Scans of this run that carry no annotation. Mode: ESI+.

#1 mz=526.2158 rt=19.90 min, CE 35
strong (>30%): 182.9942 184.0122
medium (5-30%): 165.1487 166.0553 427.2058 506.1325 508.1577 509.1098
weak (<5%): 364.1069 420.1945

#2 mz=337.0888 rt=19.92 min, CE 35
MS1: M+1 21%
strong (>30%): 291.0061 300.9921 308.9427 318.6603 319.3766
medium (5-30%): 174.9644 207.0384 219.0903 248.9935 255.1337

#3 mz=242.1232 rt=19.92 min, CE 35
strong (>30%): 182.9243 223.9535
medium (5-30%): 154.0081 169.9651 197.2188 200.9186 206.9818 214.2720 223.1828 224.9414

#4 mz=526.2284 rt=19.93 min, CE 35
strong (>30%): 182.9798 184.0897
medium (5-30%): 166.0480 266.0299 351.9979 364.8761 383.8020 428.1151 438.4941 509.6031

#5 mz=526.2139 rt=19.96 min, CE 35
strong (>30%): 183.0525 184.0743
medium (5-30%): 165.0704 166.0083 350.1467 351.2363 507.8848 509.3158
weak (<5%): 352.3163 505.7953

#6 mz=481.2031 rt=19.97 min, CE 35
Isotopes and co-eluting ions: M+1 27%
strong (>30%): 182.9809
medium (5-30%): 165.0217
weak (<5%): 146.9590

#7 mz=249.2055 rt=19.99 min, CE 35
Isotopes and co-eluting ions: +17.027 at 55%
strong (>30%): 172.9719
medium (5-30%): 100.8714 114.8544 116.9746 175.0303 231.0995
weak (<5%): 193.1563 202.9744

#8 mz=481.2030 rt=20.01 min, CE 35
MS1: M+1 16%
strong (>30%): 182.9899
medium (5-30%): 165.0224

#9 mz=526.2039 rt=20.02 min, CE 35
strong (>30%): 182.9458 184.0684 352.0181
medium (5-30%): 182.0170 258.0595 347.0853 351.1178 381.2080 507.4260 509.3071

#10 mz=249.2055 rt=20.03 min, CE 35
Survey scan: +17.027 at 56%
strong (>30%): 172.9781 231.0746
medium (5-30%): 100.9661 114.8793 116.9381 175.1464
weak (<5%): 221.1653

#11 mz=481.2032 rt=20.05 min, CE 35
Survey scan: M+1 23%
strong (>30%): 182.9702
medium (5-30%): 164.9702

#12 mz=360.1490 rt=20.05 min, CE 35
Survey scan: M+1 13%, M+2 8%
strong (>30%): 324.7883 341.4174
medium (5-30%): 162.9725 289.0619 306.8705

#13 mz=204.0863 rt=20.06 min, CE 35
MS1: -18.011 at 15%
strong (>30%): 59.9254 114.0249 126.0246 145.0612 167.9318 185.9958 187.0181
medium (5-30%): 138.0767 155.9616 162.9631

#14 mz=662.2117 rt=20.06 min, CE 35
strong (>30%): 287.0448 305.1843 323.0526 478.9688
medium (5-30%): 258.7844 269.0615 303.0353 414.9754 450.7878 590.7921

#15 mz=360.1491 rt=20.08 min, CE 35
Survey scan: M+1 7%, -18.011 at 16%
strong (>30%): 324.8366 341.3899 342.3879 343.1713
medium (5-30%): 106.0650 297.1951 299.3005 301.1234 307.1303 323.8109

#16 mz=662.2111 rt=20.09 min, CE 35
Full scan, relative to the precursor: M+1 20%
strong (>30%): 287.0334 305.0809 450.9121 479.0593
medium (5-30%): 269.0982 322.9083 415.1869 432.8114 478.2913 626.5692

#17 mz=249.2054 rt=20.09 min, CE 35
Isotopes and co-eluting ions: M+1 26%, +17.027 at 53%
strong (>30%): 173.0260 230.9925
medium (5-30%): 116.9554 175.0212 203.0944
weak (<5%): 193.1014

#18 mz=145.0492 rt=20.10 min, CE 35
strong (>30%): 126.9008
medium (5-30%): 98.9815

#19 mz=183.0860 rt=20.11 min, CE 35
strong (>30%): 165.0401
medium (5-30%): 136.9869 146.9643

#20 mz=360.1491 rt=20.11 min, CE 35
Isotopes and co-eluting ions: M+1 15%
strong (>30%): 324.7348 341.3276
medium (5-30%): 198.1648 272.7679 276.7447 297.8853 299.3383 306.8885 343.1108
weak (<5%): 288.1136

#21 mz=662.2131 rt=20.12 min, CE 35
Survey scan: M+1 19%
strong (>30%): 287.0480 304.9555 478.8644
medium (5-30%): 269.0040 322.3575 323.0453 332.9591 432.8849 450.8728 608.5661

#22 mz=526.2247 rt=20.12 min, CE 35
strong (>30%): 183.0685 184.0138 347.1813
medium (5-30%): 166.1707 194.1217 259.9883 345.0045 391.8679 433.3418 480.1810

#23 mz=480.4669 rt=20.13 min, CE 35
strong (>30%): 182.0410
medium (5-30%): 165.1254 182.9225 376.2521 388.2196 463.4136
weak (<5%): 274.1035

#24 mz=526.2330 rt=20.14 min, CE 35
strong (>30%): 182.9454 183.9826 365.0780
medium (5-30%): 165.2098 166.0513 391.9940 407.0782 408.0479 496.1558 509.2658

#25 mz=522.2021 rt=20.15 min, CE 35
strong (>30%): 325.2115 343.0634
medium (5-30%): 162.8834 183.1913 271.0027 360.1252 468.4287 476.1747 478.2762 505.3301

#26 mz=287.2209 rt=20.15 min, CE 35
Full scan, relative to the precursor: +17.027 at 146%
strong (>30%): 124.9321
medium (5-30%): 134.8882 202.9106 224.9216 241.1228 268.3085 269.1886
weak (<5%): 197.0469 259.3214

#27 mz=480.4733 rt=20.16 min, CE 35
strong (>30%): 165.0019 181.9344
medium (5-30%): 147.0367 158.0188 184.1882 284.2025 396.1125 414.1266 461.9385 463.3979

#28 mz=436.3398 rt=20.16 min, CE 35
strong (>30%): 391.1676

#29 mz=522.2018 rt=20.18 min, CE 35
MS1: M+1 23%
strong (>30%): 325.0179 342.3738 343.0499
medium (5-30%): 324.3192 336.7448 430.7955 480.8436 501.1387 503.8889 505.0131

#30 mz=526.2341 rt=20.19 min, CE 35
strong (>30%): 183.1021 184.1040 351.8901
medium (5-30%): 155.0764 165.8698 363.6978 365.1385 377.3969 422.2322 508.4811

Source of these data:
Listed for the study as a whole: Petroselinum crispum, blank sample
Acquired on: LTQ-FT (Thermo Fisher Scientific)
Sample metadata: cultivar: Paramount; organism: Petroselinum crispum; tissue: shoot; treatment: greenhouse grown, 15N labeled
Data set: LC-MS analysis of parsley
